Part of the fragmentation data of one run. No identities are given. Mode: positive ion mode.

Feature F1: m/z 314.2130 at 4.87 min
Vs (>50%): 314.2121
S (15-50%): 159.0685,172.0758,175.0630,184.0755
M (4-15%): 158.0601,162.0555,188.0719,160.0747,198.0908,146.0600,186.0885,296.2019,176.0682,174.0575,173.0806,216.1018,212.1057

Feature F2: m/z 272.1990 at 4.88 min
Vs (>50%): 272.2008
S (15-50%): 159.0667,184.0758,270.1875,186.0595,175.0654
M (4-15%): 185.0828,172.0794,147.0679,168.0817,130.0665,198.0925,146.0665,160.0703,180.0569,157.1765,158.0567,216.1096

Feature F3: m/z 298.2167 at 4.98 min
Vs (>50%): 298.2177
S (15-50%): 184.0758,159.0692,172.0763,185.0824
M (4-15%): 186.0896,198.0908,173.0803,296.2007,210.0896
W (<4%): 160.0708,212.1098,168.0784,211.1007,196.0759,200.1012,199.0953,130.0665

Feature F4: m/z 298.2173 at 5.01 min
Vs (>50%): 298.2185
S (15-50%): 184.0751,159.0684,185.0835,172.0758
M (4-15%): 186.0885,198.0913,296.2018
W (<4%): 173.0840,210.0941,199.0961,160.0719,183.0654,168.0817,158.0590,211.1008

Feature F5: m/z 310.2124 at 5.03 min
Vs (>50%): 172.0729,159.0665
S (15-50%): 175.0623,184.0733,174.0553,146.0562,186.0864
M (4-15%): 183.0692,158.0567,224.1031,200.0808,185.0809,244.1378,160.0770,188.0690,210.0896,149.0379,197.0721

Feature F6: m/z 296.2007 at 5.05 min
Vs (>50%): 184.0771,185.0831,159.0688
S (15-50%): 172.0761,186.0925,296.2035,198.0921
M (4-15%): 210.0939,168.0780,211.0964,173.0807,183.0694,196.0752

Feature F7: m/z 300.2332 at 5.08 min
Vs (>50%): 300.2330,298.2174
S (15-50%): 159.0691,172.0758,184.0760
M (4-15%): 185.0823,186.0877,173.0801,160.0724
W (<4%): 168.0797,198.0915

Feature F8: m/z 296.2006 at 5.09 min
Vs (>50%): 184.0769,185.0834,159.0687
S (15-50%): 172.0739,198.0899,296.2025,186.0939
M (4-15%): 210.0925,168.0818,211.0988,183.0674,158.0565,173.0795,156.0833,212.1094,199.0942,240.1402

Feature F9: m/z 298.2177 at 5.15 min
Vs (>50%): 298.2171
S (15-50%): 184.0755,159.0676,185.0825,172.0758
M (4-15%): 186.0914,198.0916
W (<4%): 168.0815,160.0713,173.0813

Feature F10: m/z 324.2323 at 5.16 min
Vs (>50%): 324.2303
S (15-50%): 198.0934,184.0756,172.0765,199.0947,186.0935
M (4-15%): 159.0644,185.0867,190.0372,146.0569,160.0790,210.0914,200.1035,214.1180,187.0947,183.0724,296.2104,278.2902

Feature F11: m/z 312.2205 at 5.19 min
Vs (>50%): 175.0633
S (15-50%): 198.0919,159.0668,172.0767,184.0764,146.0618,188.0685,186.0831,158.0624,221.1042
M (4-15%): 176.0646,310.2158,212.1065,147.0671,162.0542,197.0766,196.0782,226.1238

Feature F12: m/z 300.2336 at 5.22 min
Vs (>50%): 300.2336,298.2181
S (15-50%): 159.0695,184.0763,172.0751
M (4-15%): 185.0825,186.0916
W (<4%): 173.0812,168.0807,160.0725,198.0903

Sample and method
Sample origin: Pseudomonas aeruginosa
Acquired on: microTOF LC
Genotype: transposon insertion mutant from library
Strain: PA14
Extract: ethyl acetate/methanol
Project: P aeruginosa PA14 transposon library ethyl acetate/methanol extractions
